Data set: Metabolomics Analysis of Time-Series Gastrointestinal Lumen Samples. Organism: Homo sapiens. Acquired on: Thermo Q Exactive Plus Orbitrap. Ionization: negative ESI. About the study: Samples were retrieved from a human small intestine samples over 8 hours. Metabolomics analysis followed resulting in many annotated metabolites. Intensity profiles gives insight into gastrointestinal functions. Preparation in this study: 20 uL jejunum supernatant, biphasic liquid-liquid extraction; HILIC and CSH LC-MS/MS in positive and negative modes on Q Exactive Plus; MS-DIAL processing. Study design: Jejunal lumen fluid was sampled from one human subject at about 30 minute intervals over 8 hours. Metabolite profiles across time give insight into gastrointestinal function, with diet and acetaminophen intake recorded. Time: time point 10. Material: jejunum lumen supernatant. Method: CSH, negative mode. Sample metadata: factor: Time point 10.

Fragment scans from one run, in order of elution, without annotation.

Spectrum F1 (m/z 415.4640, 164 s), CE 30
77.080		80
229.859		87
252.736		92
304.204		100

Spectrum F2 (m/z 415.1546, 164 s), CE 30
70.685		77
82.567		79
100.995		93
144.906		79
203.121		100
215.368		78

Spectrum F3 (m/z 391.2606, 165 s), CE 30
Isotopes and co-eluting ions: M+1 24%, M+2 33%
81.888		79
131.055		80
288.859		100
303.034		85

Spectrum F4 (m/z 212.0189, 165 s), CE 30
92.049		33
134.026		7
136.042		25
141.000		33
146.096		49
148.112		100
156.011		22

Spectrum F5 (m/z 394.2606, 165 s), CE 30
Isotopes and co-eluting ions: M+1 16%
95.893		57
201.235		56
201.254		100
309.250		62

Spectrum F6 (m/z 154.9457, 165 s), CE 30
72.992		1
92.049		1
93.942		1
154.946		100

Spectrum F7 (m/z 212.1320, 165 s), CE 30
92.049		35
134.026		5
136.042		25
141.000		37
146.096		53
148.111		100
156.011		24

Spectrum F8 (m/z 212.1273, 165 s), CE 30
92.049		32
134.026		5
136.042		21
141.000		32
146.096		49
148.112		100
156.011		23

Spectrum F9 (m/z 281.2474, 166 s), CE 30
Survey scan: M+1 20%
281.173		1
281.247		100
281.323		1
281.337		1

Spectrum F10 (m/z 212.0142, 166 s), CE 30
92.049		35
134.026		7
136.042		21
141.000		36
146.096		52
148.111		100
156.011		24

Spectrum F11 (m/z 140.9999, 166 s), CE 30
81.654		94
92.624		100
101.746		97
124.591		99

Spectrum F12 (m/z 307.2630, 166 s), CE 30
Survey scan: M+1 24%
76.814		1
307.263		100

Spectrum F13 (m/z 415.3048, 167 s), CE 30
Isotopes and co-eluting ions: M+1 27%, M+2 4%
77.951		100
173.950		84
197.179		92
204.860		95

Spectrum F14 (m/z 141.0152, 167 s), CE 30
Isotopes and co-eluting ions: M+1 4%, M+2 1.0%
81.126		98
91.748		98
116.631		100

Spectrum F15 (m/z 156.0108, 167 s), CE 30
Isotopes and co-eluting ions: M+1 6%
79.979		5
92.049		51
156.011		100

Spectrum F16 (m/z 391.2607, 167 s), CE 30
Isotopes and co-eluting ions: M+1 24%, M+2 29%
197.828		100
202.183		32
244.747		46
331.265		71

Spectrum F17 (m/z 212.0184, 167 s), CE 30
92.049		33
134.027		6
136.042		25
141.000		37
146.096		53
148.111		100
156.011		23

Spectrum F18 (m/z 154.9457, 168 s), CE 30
72.992		1
154.946		100

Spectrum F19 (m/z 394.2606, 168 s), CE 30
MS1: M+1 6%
76.131		86
84.658		84
98.675		100
195.009		88

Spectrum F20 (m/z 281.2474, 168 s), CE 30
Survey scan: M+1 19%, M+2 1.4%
70.310		1
281.247		100

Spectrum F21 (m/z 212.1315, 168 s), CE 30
92.049		33
134.026		5
136.042		25
141.000		35
146.096		47
148.112		100
156.011		19

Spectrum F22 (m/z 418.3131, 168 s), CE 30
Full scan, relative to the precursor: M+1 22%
71.912		97
123.990		88
132.015		84
149.066		78
203.125		100
393.732		98

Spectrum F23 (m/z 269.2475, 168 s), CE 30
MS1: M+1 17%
269.158		1
269.247		100
269.318		1

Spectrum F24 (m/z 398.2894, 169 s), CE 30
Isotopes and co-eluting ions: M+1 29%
70.396		51
102.949		44
159.668		51
185.239		43
197.672		99
197.692		92
255.905		100

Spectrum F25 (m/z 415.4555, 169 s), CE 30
87.363		100
116.267		93

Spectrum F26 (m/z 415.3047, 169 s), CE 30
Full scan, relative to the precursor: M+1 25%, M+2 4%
158.593		63
199.021		100
208.646		61
224.158		68
304.209		82

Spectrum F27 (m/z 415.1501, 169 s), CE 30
145.456		49
188.053		46
209.421		51
265.724		49
304.218		100

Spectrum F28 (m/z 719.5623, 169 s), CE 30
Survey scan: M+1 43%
281.247		100
282.251		5
719.562		17

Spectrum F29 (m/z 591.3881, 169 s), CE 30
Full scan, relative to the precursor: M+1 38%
71.012		7
75.007		15
85.028		25
87.007		3
89.023		3
95.012		9
99.007		12
103.002		3
113.023		49
115.002		3
117.018		5
129.018		5
149.059		33
157.013		1
175.023		12
400.333		10
415.356		15
573.377		1
591.388		100

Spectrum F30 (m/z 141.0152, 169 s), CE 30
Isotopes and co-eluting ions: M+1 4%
92.000		77
141.019		100

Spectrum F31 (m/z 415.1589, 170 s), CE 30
83.323		76
85.435		73
96.364		92
178.138		84
214.027		82
277.557		76
319.842		100

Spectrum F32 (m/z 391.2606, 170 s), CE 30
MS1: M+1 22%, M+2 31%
90.738		20
128.861		20
170.385		21
197.265		100
304.205		31
321.517		25
331.272		24
363.528		20

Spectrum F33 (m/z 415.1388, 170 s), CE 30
86.059		80
166.123		75
203.117		100
334.736		77

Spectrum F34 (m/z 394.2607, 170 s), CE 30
162.034		74
163.856		77
199.099		100
331.109		88
357.371		82

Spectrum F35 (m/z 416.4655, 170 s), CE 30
70.949		72
98.055		83
174.815		91
250.723		81
287.743		74
304.217		100

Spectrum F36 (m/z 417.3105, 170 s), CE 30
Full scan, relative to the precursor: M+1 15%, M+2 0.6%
139.276		22
197.677		100
220.451		26
222.440		25
282.601		26
304.212		31
330.442		27

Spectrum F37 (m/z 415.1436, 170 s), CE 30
75.997		83
162.198		83
263.994		100
305.128		90

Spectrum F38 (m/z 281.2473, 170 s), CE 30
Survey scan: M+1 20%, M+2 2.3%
70.310		1
281.247		100

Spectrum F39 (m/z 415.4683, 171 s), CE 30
108.098		53
244.887		60
304.211		100
314.028		63

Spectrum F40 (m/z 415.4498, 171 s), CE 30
95.797		88
102.271		77
122.283		81
148.046		100
203.122		98
401.684		95
